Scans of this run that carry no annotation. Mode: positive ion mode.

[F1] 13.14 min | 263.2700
245.1646 | 20 / 132.1241 | 100

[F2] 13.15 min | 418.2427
402.2747 | 18 / 401.3145 | 74 / 400.4586 | 6 / 391.3709 | 4 / 384.2826 | 6 / 383.1275 | 9 / 377.3860 | 5 / 375.3135 | 5 / 373.3722 | 3 / 363.1078 | 15 / 361.2546 | 9 / 359.1447 | 11 / 357.2465 | 4 / 345.2443 | 4 / 342.1888 | 3 / 331.3160 | 7 / 319.2790 | 4 / 307.2957 | 4 / 293.1244 | 42 / 291.2209 | 3 / 289.2200 | 9 / 275.0692 | 100 / 273.1453 | 6 / 265.1718 | 3 / 261.0747 | 10 / 249.1572 | 3 / 195.1794 | 5 / 167.1292 | 4 / 149.0766 | 6 / 141.1853 | 10 / 85.0931 | 24

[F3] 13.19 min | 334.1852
319.1975 | 5 / 317.1486 | 100 / 316.2177 | 76 / 299.2243 | 23 / 292.2573 | 6 / 276.2063 | 8 / 274.2105 | 25 / 271.0941 | 7 / 259.9284 | 8 / 257.1701 | 12 / 215.2251 | 11 / 205.1591 | 5 / 204.1163 | 8 / 202.1447 | 4 / 195.0625 | 7 / 187.2215 | 5 / 185.1385 | 5 / 183.1536 | 4 / 181.0436 | 4 / 171.1087 | 22 / 169.1857 | 19 / 167.1263 | 12 / 157.1216 | 25 / 155.0984 | 4 / 149.1805 | 10 / 141.1153 | 8 / 139.1602 | 6 / 137.0449 | 7 / 131.1134 | 6 / 127.0509 | 7 / 123.1452 | 13 / 113.0493 | 18 / 109.0907 | 15 / 101.1308 | 19 / 99.0601 | 18 / 97.1153 | 25

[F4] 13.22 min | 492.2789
475.2814 | 71 / 474.4464 | 100 / 473.5417 | 45 / 464.4569 | 8 / 457.3228 | 26 / 456.4102 | 11 / 448.4402 | 6 / 441.2773 | 9 / 439.0227 | 12 / 434.3549 | 9 / 433.3262 | 6 / 432.2406 | 29 / 431.3792 | 6 / 429.3130 | 6 / 425.2320 | 6 / 418.3587 | 7 / 417.3544 | 7 / 415.2091 | 7 / 404.3369 | 6 / 399.0754 | 7 / 362.2032 | 34 / 360.3755 | 5 / 335.2341 | 6 / 325.3151 | 8 / 283.2040 | 5 / 248.1618 | 5 / 157.1506 | 20 / 153.1566 | 8 / 141.0896 | 6 / 139.1760 | 6 / 137.1012 | 9 / 125.1587 | 9 / 123.1631 | 14 / 115.1219 | 6 / 113.1338 | 12 / 111.0417 | 8

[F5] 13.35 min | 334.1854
317.1280 | 100 / 316.1456 | 55 / 299.1868 | 24 / 290.1720 | 5 / 289.3110 | 7 / 276.2461 | 5 / 275.1459 | 8 / 274.1945 | 17 / 257.1090 | 6 / 256.0849 | 4 / 225.1900 | 6 / 220.1136 | 5 / 215.1809 | 9 / 207.2022 | 4 / 204.1315 | 6 / 202.1725 | 6 / 187.1229 | 10 / 171.1001 | 26 / 169.1058 | 28 / 166.9608 | 5 / 157.1143 | 17 / 155.0769 | 6 / 153.1175 | 5 / 149.0330 | 12 / 141.0971 | 7 / 139.0275 | 11 / 131.1486 | 6 / 127.0404 | 5 / 125.0866 | 5 / 123.0496 | 14 / 113.0670 | 11 / 111.0923 | 15 / 109.0809 | 12 / 100.9904 | 25 / 99.1282 | 16 / 97.1219 | 21

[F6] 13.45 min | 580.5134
563.4987 | 22 / 562.4894 | 100 / 423.3598 | 84 / 283.1931 | 43 / 273.2405 | 4 / 184.0667 | 16 / 177.1213 | 5 / 133.0496 | 3

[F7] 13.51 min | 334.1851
317.1403 | 100 / 316.2936 | 74 / 299.1918 | 16 / 292.1357 | 5 / 290.7068 | 5 / 288.3140 | 5 / 276.1962 | 5 / 274.1444 | 14 / 271.0781 | 5 / 241.2561 | 5 / 227.0956 | 4 / 220.1764 | 6 / 215.2228 | 16 / 204.0973 | 9 / 171.1290 | 16 / 169.1739 | 24 / 167.0354 | 12 / 165.0158 | 6 / 157.0521 | 21 / 155.1891 | 6 / 153.1601 | 6 / 149.0728 | 18 / 143.1503 | 5 / 141.1402 | 5 / 139.1449 | 8 / 137.1216 | 6 / 131.1658 | 10 / 126.9512 | 6 / 125.0838 | 5 / 123.1196 | 14 / 121.1232 | 6 / 115.1556 | 23 / 113.0071 | 18 / 111.0740 | 18 / 101.0301 | 26 / 99.0731 | 15

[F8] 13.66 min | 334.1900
317.1302 | 100 / 316.1667 | 84 / 306.1672 | 5 / 299.2164 | 19 / 298.1871 | 8 / 292.2734 | 5 / 290.1418 | 5 / 289.2778 | 6 / 274.1177 | 13 / 271.1765 | 6 / 267.1823 | 6 / 258.3074 | 7 / 243.1491 | 6 / 222.1827 | 8 / 215.1418 | 23 / 207.2045 | 6 / 204.2170 | 22 / 171.0509 | 24 / 169.1018 | 36 / 167.1325 | 13 / 164.1988 | 8 / 157.1493 | 25 / 153.1300 | 6 / 149.1514 | 23 / 141.1791 | 10 / 137.1335 | 8 / 131.1004 | 7 / 127.1277 | 10 / 125.1216 | 9 / 123.1131 | 14 / 114.9954 | 33 / 113.0894 | 27 / 109.0937 | 20 / 101.1185 | 40 / 99.0603 | 17 / 97.1237 | 22

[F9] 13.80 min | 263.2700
245.1515 | 18 / 132.1029 | 100

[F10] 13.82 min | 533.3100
527.4537 | 5 / 524.8878 | 66 / 516.3624 | 38 / 515.3775 | 100 / 514.6240 | 19 / 503.2062 | 5 / 498.3207 | 18 / 497.4325 | 10 / 491.3138 | 6 / 489.4113 | 11 / 487.3050 | 14 / 475.3805 | 26 / 473.3972 | 18 / 471.4159 | 6 / 459.3717 | 9 / 457.4449 | 8 / 451.1656 | 5 / 445.3412 | 20 / 433.1839 | 7 / 419.2982 | 7 / 417.3860 | 5 / 403.3140 | 24 / 389.2626 | 5 / 385.2478 | 5 / 363.2070 | 5 / 361.3164 | 7 / 359.2890 | 5 / 345.2278 | 5 / 343.3352 | 7 / 329.3636 | 5 / 327.0260 | 5 / 313.1859 | 6 / 289.2048 | 4 / 267.1570 | 5 / 251.0622 | 6 / 181.0795 | 5

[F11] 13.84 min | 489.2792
480.9195 | 74 / 473.4219 | 5 / 472.3521 | 45 / 471.3660 | 100 / 470.4567 | 14 / 454.3066 | 9 / 453.3523 | 12 / 445.2612 | 8 / 443.4807 | 11 / 433.3087 | 76 / 431.3694 | 19 / 430.2998 | 5 / 429.3661 | 21 / 415.3294 | 10 / 413.3770 | 7 / 401.3513 | 20 / 389.2978 | 6 / 377.1669 | 21 / 375.0391 | 5 / 369.2565 | 5 / 359.1998 | 13 / 357.2790 | 5 / 345.2704 | 6 / 335.1008 | 7 / 331.1301 | 6 / 329.3120 | 5 / 327.3582 | 5 / 321.1942 | 5 / 319.2503 | 5 / 317.2888 | 22 / 297.1586 | 8 / 283.0825 | 6 / 237.1556 | 5 / 215.2216 | 6 / 209.1785 | 7 / 123.1393 | 6

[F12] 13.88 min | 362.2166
345.1650 | 100 / 343.4070 | 5 / 334.3011 | 4 / 327.2262 | 5 / 326.3149 | 4 / 320.0463 | 3 / 317.2476 | 3 / 311.2619 | 4 / 303.2087 | 5 / 302.2307 | 9 / 287.1410 | 4 / 285.1721 | 4 / 243.1935 | 3 / 232.2589 | 3 / 215.1322 | 7 / 171.0882 | 3 / 157.1329 | 15 / 153.1898 | 4 / 149.1805 | 4 / 141.1299 | 8 / 139.0936 | 5 / 137.0363 | 4 / 133.1729 | 4 / 123.0881 | 7 / 115.0467 | 7 / 113.0980 | 16 / 111.1483 | 7 / 109.1463 | 6 / 101.0860 | 13 / 99.0221 | 24 / 97.0936 | 15 / 95.0821 | 5

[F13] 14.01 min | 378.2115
369.7817 | 10 / 361.1488 | 59 / 360.2176 | 100 / 359.3422 | 11 / 348.2949 | 12 / 343.1274 | 15 / 342.2121 | 15 / 336.2440 | 10 / 327.3087 | 6 / 320.2310 | 9 / 318.1931 | 24 / 295.2292 | 7 / 290.1646 | 6 / 248.2447 | 36 / 231.0243 | 7 / 195.1576 | 9 / 178.0959 | 6 / 171.1176 | 10 / 159.0111 | 11 / 157.0578 | 43 / 155.1251 | 6 / 150.9840 | 6 / 142.1131 | 7 / 141.1263 | 34 / 139.1096 | 13 / 137.1268 | 15 / 123.1056 | 34 / 121.1483 | 6 / 115.0331 | 40 / 113.0248 | 29 / 111.0371 | 21 / 109.0687 | 9 / 101.0862 | 23 / 99.0884 | 53 / 97.0948 | 33 / 85.1163 | 12

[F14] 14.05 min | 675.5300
186.0775 | 12 / 185.0768 | 31 / 184.0731 | 100

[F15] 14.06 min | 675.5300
658.4955 | 9 / 657.5435 | 29 / 615.3218 | 5 / 545.2866 | 7 / 186.0365 | 19 / 185.0384 | 37 / 184.0518 | 100

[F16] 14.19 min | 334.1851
317.1151 | 100 / 316.2184 | 97 / 306.0544 | 11 / 299.1991 | 21 / 290.1548 | 7 / 289.1377 | 6 / 288.2812 | 10 / 274.1781 | 14 / 271.2418 | 9 / 259.1380 | 8 / 257.1633 | 10 / 246.1685 | 7 / 243.2231 | 8 / 241.0652 | 9 / 229.1861 | 7 / 218.2479 | 8 / 215.1902 | 24 / 204.2333 | 11 / 187.1768 | 13 / 171.1479 | 22 / 169.1894 | 30 / 167.1165 | 24 / 163.1912 | 8 / 157.0783 | 35 / 149.0141 | 22 / 145.1036 | 6 / 143.1232 | 9 / 141.1478 | 7 / 125.1125 | 8 / 123.1611 | 10 / 115.1233 | 33 / 113.1170 | 29 / 109.1042 | 18 / 101.1400 | 32 / 99.0500 | 17 / 97.0900 | 35

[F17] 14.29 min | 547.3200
538.3270 | 10 / 530.3711 | 47 / 529.4849 | 100 / 528.5626 | 23 / 515.4588 | 9 / 513.3054 | 4 / 512.2717 | 9 / 511.3246 | 9 / 503.3748 | 6 / 501.4254 | 6 / 489.3826 | 17 / 487.2771 | 21 / 485.4422 | 6 / 473.3131 | 10 / 470.1931 | 5 / 461.6501 | 5 / 459.3723 | 8 / 449.1215 | 5 / 447.4144 | 5 / 445.3522 | 6 / 443.2717 | 5 / 435.3110 | 7 / 433.3794 | 8 / 417.2952 | 25 / 403.2281 | 4 / 401.3146 | 4 / 389.1177 | 5 / 359.1891 | 6 / 335.2424 | 4 / 317.0732 | 4 / 309.1980 | 6 / 305.2507 | 4 / 286.0930 | 6 / 269.2177 | 4 / 262.2979 | 8 / 123.0353 | 5

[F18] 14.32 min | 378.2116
361.2408 | 65 / 360.2661 | 100 / 343.2717 | 30 / 342.4079 | 10 / 332.2596 | 6 / 320.3307 | 12 / 318.2360 | 16 / 315.3135 | 7 / 295.1248 | 10 / 290.2420 | 9 / 287.2032 | 5 / 279.9550 | 7 / 265.2850 | 8 / 248.1444 | 48 / 237.2557 | 8 / 233.0977 | 6 / 231.2100 | 10 / 216.1739 | 5 / 203.2574 | 7 / 195.2183 | 7 / 181.1537 | 7 / 171.1387 | 11 / 157.0970 | 44 / 155.0972 | 15 / 151.0993 | 10 / 141.1876 | 36 / 139.1714 | 8 / 123.1344 | 23 / 115.0818 | 39 / 114.0652 | 34 / 113.1160 | 30 / 111.1083 | 18 / 109.0686 | 17 / 101.1378 | 38 / 99.0536 | 54 / 97.1234 | 33

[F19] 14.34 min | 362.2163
345.1463 | 100 / 344.3831 | 35 / 327.1216 | 7 / 326.2241 | 4 / 320.2607 | 4 / 318.3402 | 4 / 316.1987 | 4 / 303.0318 | 4 / 302.1183 | 8 / 295.2342 | 3 / 287.2379 | 4 / 285.1410 | 4 / 259.2187 | 4 / 243.1819 | 4 / 232.1478 | 7 / 215.0814 | 4 / 193.2222 | 4 / 181.0537 | 5 / 178.8848 | 4 / 157.0781 | 14 / 153.0544 | 4 / 139.0757 | 3 / 137.1232 | 4 / 133.1160 | 4 / 132.1479 | 4 / 123.1061 | 10 / 121.1361 | 3 / 115.1282 | 8 / 113.0305 | 18 / 111.0629 | 7 / 101.0603 | 15 / 99.0342 | 25 / 97.0277 | 14

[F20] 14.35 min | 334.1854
317.2544 | 100 / 316.1917 | 64 / 306.2972 | 4 / 299.2290 | 19 / 288.0938 | 4 / 276.1078 | 6 / 274.2299 | 15 / 271.1678 | 9 / 267.2495 | 7 / 259.1235 | 5 / 256.3211 | 6 / 251.2136 | 6 / 232.1035 | 4 / 231.2669 | 4 / 220.2122 | 7 / 215.2242 | 23 / 205.1327 | 5 / 187.0892 | 7 / 171.0836 | 19 / 169.1541 | 25 / 167.0981 | 10 / 165.1305 | 8 / 157.2056 | 11 / 155.1350 | 4 / 149.1305 | 22 / 145.1395 | 7 / 141.1597 | 10 / 139.0825 | 8 / 131.0549 | 9 / 125.1127 | 4 / 115.0607 | 25 / 113.0786 | 29 / 111.1051 | 9 / 101.1323 | 30 / 99.1207 | 17 / 97.0904 | 25

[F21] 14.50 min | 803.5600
786.5745 | 61 / 785.7090 | 22 / 784.6525 | 4 / 730.5533 | 12 / 729.3977 | 6 / 562.2593 | 3 / 561.3428 | 4 / 221.1771 | 19 / 220.1612 | 80 / 219.1964 | 100 / 204.1583 | 3 / 203.1031 | 6

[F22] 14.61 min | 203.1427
185.2103 | 66 / 166.9948 | 4 / 162.0104 | 16 / 161.1862 | 93 / 147.1700 | 20 / 146.0902 | 6 / 143.0797 | 100 / 142.1362 | 15 / 135.1148 | 3 / 130.9461 | 4 / 127.1440 | 4 / 123.1448 | 7 / 107.0442 | 4

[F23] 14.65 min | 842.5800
825.6518 | 24 / 824.6812 | 100 / 823.9248 | 26 / 821.0165 | 13 / 811.0762 | 15 / 806.5239 | 21 / 784.4816 | 19 / 783.4318 | 16 / 782.4194 | 34 / 779.3147 | 27 / 776.2994 | 13 / 754.6354 | 32 / 753.8715 | 18 / 739.6699 | 17 / 726.3732 | 17 / 722.4252 | 31 / 712.5366 | 37 / 710.5154 | 16 / 708.3395 | 12 / 681.4491 | 16 / 668.3649 | 19 / 656.3774 | 20 / 622.3814 | 18 / 598.2771 | 20 / 594.4257 | 13 / 542.3864 | 13 / 540.0947 | 13 / 522.5070 | 15 / 499.2033 | 15 / 470.1083 | 12 / 404.7725 | 33 / 397.2921 | 12 / 382.3267 | 14 / 370.3332 | 13 / 351.0031 | 15 / 184.0451 | 13

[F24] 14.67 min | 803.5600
786.5916 | 62 / 785.8184 | 33 / 784.8756 | 12 / 743.4674 | 3 / 730.4709 | 12 / 729.5910 | 7 / 673.5397 | 4 / 562.3752 | 3 / 221.2122 | 17 / 220.1534 | 73 / 219.1641 | 100 / 204.1180 | 4 / 203.1187 | 5 / 184.0363 | 3

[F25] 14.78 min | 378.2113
361.1995 | 100 / 360.2802 | 77 / 359.4359 | 11 / 343.2771 | 16 / 336.2414 | 6 / 332.4138 | 7 / 320.1194 | 6 / 318.2195 | 20 / 317.1720 | 7 / 300.9020 | 8 / 290.2675 | 17 / 289.2796 | 6 / 280.2370 | 6 / 248.0829 | 50 / 231.2164 | 15 / 208.1269 | 8 / 195.1517 | 6 / 171.2092 | 7 / 165.1974 | 6 / 159.1448 | 8 / 157.1325 | 46 / 155.1193 | 11 / 142.0124 | 17 / 141.0926 | 33 / 139.0733 | 6 / 131.0681 | 9 / 125.0068 | 14 / 123.0721 | 30 / 115.1268 | 32 / 111.0978 | 23 / 109.1463 | 7 / 101.0947 | 35 / 99.0460 | 56 / 97.0561 | 37 / 95.1235 | 22 / 85.0363 | 8

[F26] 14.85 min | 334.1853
317.2324 | 100 / 316.2653 | 58 / 299.2418 | 10 / 298.3343 | 4 / 290.3175 | 7 / 288.2632 | 8 / 284.2613 | 4 / 278.2395 | 4 / 275.0889 | 3 / 274.1489 | 6 / 271.2743 | 5 / 257.2650 | 5 / 248.2437 | 3 / 243.1288 | 4 / 236.2270 | 4 / 229.2336 | 6 / 222.2268 | 3 / 215.1859 | 25 / 208.1913 | 4 / 199.2251 | 5 / 189.1249 | 5 / 171.0656 | 19 / 169.1669 | 17 / 167.0990 | 5 / 157.1384 | 15 / 155.1207 | 8 / 149.0833 | 16 / 142.0558 | 3 / 131.0401 | 5 / 127.0836 | 4 / 125.1480 | 6 / 123.1342 | 7 / 115.1413 | 23 / 113.1156 | 15 / 109.0800 | 21 / 101.0787 | 26

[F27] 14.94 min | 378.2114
361.2096 | 100 / 360.2631 | 96 / 359.4373 | 14 / 343.3466 | 25 / 336.3219 | 10 / 332.2296 | 12 / 327.2020 | 9 / 320.3102 | 13 / 318.2561 | 34 / 315.2390 | 7 / 300.9914 | 7 / 291.2743 | 8 / 290.1463 | 17 / 250.3137 | 8 / 248.1495 | 54 / 231.2330 | 14 / 213.2320 | 12 / 196.1284 | 7 / 195.1642 | 9 / 191.1792 | 13 / 159.2028 | 9 / 157.1431 | 51 / 155.1514 | 13 / 142.1078 | 21 / 141.1357 | 43 / 139.1370 | 8 / 137.0719 | 11 / 131.0693 | 8 / 123.1581 | 22 / 121.1582 | 8 / 115.1374 | 59 / 113.0696 | 77 / 111.1373 | 31 / 101.0539 | 28 / 99.0307 | 65 / 97.0685 | 53

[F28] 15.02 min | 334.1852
317.2033 | 100 / 316.2757 | 100 / 299.1987 | 29 / 298.1626 | 12 / 288.2671 | 7 / 276.2777 | 7 / 274.1870 | 15 / 267.0949 | 8 / 259.2993 | 5 / 257.2439 | 15 / 246.0444 | 6 / 227.1528 | 5 / 215.0988 | 34 / 210.1982 | 5 / 205.1690 | 5 / 204.1839 | 9 / 203.1423 | 8 / 200.9391 | 9 / 171.1369 | 40 / 169.1349 | 25 / 167.0654 | 22 / 165.1335 | 12 / 157.1178 | 14 / 149.1501 | 14 / 141.1213 | 11 / 139.1795 | 12 / 127.0593 | 10 / 125.1117 | 6 / 115.1301 | 34 / 113.0966 | 22 / 111.1073 | 9 / 109.0887 | 30 / 101.0337 | 39 / 99.1327 | 21 / 97.0715 | 34 / 95.0829 | 6

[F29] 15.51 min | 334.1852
317.1408 | 100 / 316.2661 | 78 / 306.2544 | 7 / 299.1883 | 14 / 298.3448 | 7 / 292.2236 | 8 / 291.0857 | 6 / 290.2114 | 9 / 288.2045 | 8 / 276.3369 | 9 / 275.1167 | 8 / 274.2057 | 23 / 271.0712 | 11 / 257.2672 | 12 / 242.9928 | 8 / 241.2900 | 9 / 215.1846 | 23 / 204.2118 | 12 / 203.2323 | 19 / 183.2299 | 7 / 171.0315 | 24 / 169.1019 | 27 / 167.1572 | 15 / 165.0017 | 15 / 157.1644 | 20 / 155.1995 | 10 / 149.0746 | 16 / 141.1767 | 9 / 137.1371 | 8 / 131.0957 | 9 / 127.1205 | 7 / 125.1645 | 8 / 123.1123 | 16 / 111.1216 | 18 / 109.1136 | 14 / 99.1115 | 24

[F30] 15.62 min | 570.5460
553.4631 | 18 / 514.6020 | 5 / 496.5787 | 17 / 328.3758 | 16 / 272.3069 | 100 / 271.3124 | 7 / 254.3155 | 18 / 225.2413 | 43 / 135.1178 | 8

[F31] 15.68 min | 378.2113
369.4158 | 11 / 361.2371 | 47 / 360.2681 | 100 / 359.3389 | 13 / 343.2547 | 35 / 334.3987 | 7 / 332.2744 | 8 / 320.3871 | 9 / 318.2328 | 21 / 314.2710 | 7 / 275.2579 | 6 / 248.0976 | 48 / 231.1749 | 9 / 204.8920 | 8 / 173.0171 | 7 / 171.1475 | 7 / 169.1439 | 6 / 159.1338 | 7 / 157.0479 | 30 / 155.1353 | 8 / 143.1218 | 6 / 141.1332 | 28 / 139.1458 | 6 / 138.1434 | 6 / 137.1277 | 8 / 127.0932 | 7 / 123.1551 | 30 / 115.1460 | 42 / 113.0556 | 27 / 111.1462 | 19 / 109.0427 | 13 / 101.1113 | 16 / 99.0417 | 53 / 97.0570 | 32 / 95.0790 | 16 / 85.0444 | 9

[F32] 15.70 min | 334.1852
317.2333 | 100 / 316.2928 | 88 / 315.6613 | 11 / 299.2287 | 22 / 298.3010 | 7 / 292.2623 | 7 / 290.1985 | 5 / 277.2495 | 6 / 276.3062 | 6 / 274.2748 | 22 / 232.2822 | 8 / 222.1635 | 5 / 215.1702 | 27 / 211.2002 | 5 / 194.2474 | 5 / 188.9325 | 5 / 187.2314 | 6 / 177.2292 | 5 / 171.1294 | 31 / 169.1132 | 30 / 167.1606 | 10 / 157.0838 | 24 / 151.1324 | 5 / 149.1059 | 14 / 147.1805 | 7 / 141.1014 | 8 / 139.1376 | 12 / 131.1487 | 10 / 129.0394 | 7 / 127.1011 | 8 / 125.1639 | 9 / 123.1210 | 25 / 115.0302 | 25 / 113.1327 | 19 / 111.1453 | 11 / 99.1310 | 24

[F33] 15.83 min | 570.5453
553.4590 | 9 / 514.2606 | 26 / 496.5303 | 14 / 328.3945 | 19 / 272.3129 | 100 / 271.3301 | 6 / 254.2884 | 18 / 225.1839 | 44 / 149.1239 | 5 / 137.1024 | 5 / 135.0942 | 8

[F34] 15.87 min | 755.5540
570.5461 | 66 / 359.3276 | 3 / 272.2960 | 5 / 225.2209 | 4 / 185.0769 | 12 / 184.0731 | 100

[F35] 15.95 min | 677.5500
186.0773 | 13 / 185.0766 | 27 / 184.0730 | 100

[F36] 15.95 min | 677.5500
659.6243 | 11 / 658.6796 | 4 / 186.0563 | 12 / 185.0479 | 30 / 184.0846 | 100

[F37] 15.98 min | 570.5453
553.3950 | 5 / 514.4631 | 7 / 496.5364 | 15 / 328.3574 | 16 / 272.3322 | 100 / 254.2910 | 17 / 225.2025 | 41 / 207.2539 | 5 / 149.1861 | 6 / 135.1108 | 8 / 123.1082 | 5

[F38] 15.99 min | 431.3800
413.4211 | 31 / 412.4446 | 28 / 403.3808 | 21 / 402.3763 | 29 / 360.3664 | 4 / 346.3501 | 4 / 332.3158 | 3 / 318.3322 | 5 / 311.3689 | 6 / 304.2784 | 4 / 276.2694 | 3 / 262.2575 | 3 / 235.1639 | 4 / 234.2031 | 5 / 233.2683 | 4 / 221.1418 | 5 / 220.2123 | 11 / 219.1697 | 9 / 207.1259 | 11 / 206.1519 | 18 / 205.1378 | 21 / 203.1485 | 3 / 193.1442 | 4 / 192.1165 | 6 / 191.1533 | 9 / 179.1267 | 3 / 178.1642 | 4 / 177.1248 | 7 / 176.1588 | 5 / 175.1713 | 5 / 167.0901 | 34 / 166.1225 | 64 / 165.1442 | 100 / 164.1956 | 10 / 163.1616 | 12 / 149.1230 | 5

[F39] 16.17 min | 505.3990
505.3944 | 100 / 496.7598 | 6 / 488.3166 | 12 / 487.4055 | 36 / 486.5663 | 5 / 470.3353 | 6 / 469.3471 | 7 / 461.2327 | 5 / 459.4475 | 4 / 447.2880 | 6 / 445.2371 | 12 / 443.4907 | 2 / 441.2844 | 1 / 431.2901 | 2 / 430.3001 | 1 / 429.3887 | 2 / 417.3746 | 4 / 405.4243 | 2 / 391.2713 | 3 / 389.2519 | 1 / 385.3000 | 1 / 375.3130 | 3 / 363.3287 | 1 / 347.3971 | 1 / 343.1537 | 1 / 335.2808 | 1 / 331.2963 | 1 / 321.2883 | 1 / 319.2050 | 2 / 307.0600 | 1 / 300.1994 | 2 / 293.1563 | 1 / 289.1647 | 1 / 279.1085 | 1 / 257.2591 | 1 / 123.0632 | 2

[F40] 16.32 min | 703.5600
685.5994 | 12 / 684.6403 | 5 / 186.0645 | 9 / 185.0679 | 27 / 184.0481 | 100

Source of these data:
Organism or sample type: Homo sapiens
MS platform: LTQ Velos ETD
Sample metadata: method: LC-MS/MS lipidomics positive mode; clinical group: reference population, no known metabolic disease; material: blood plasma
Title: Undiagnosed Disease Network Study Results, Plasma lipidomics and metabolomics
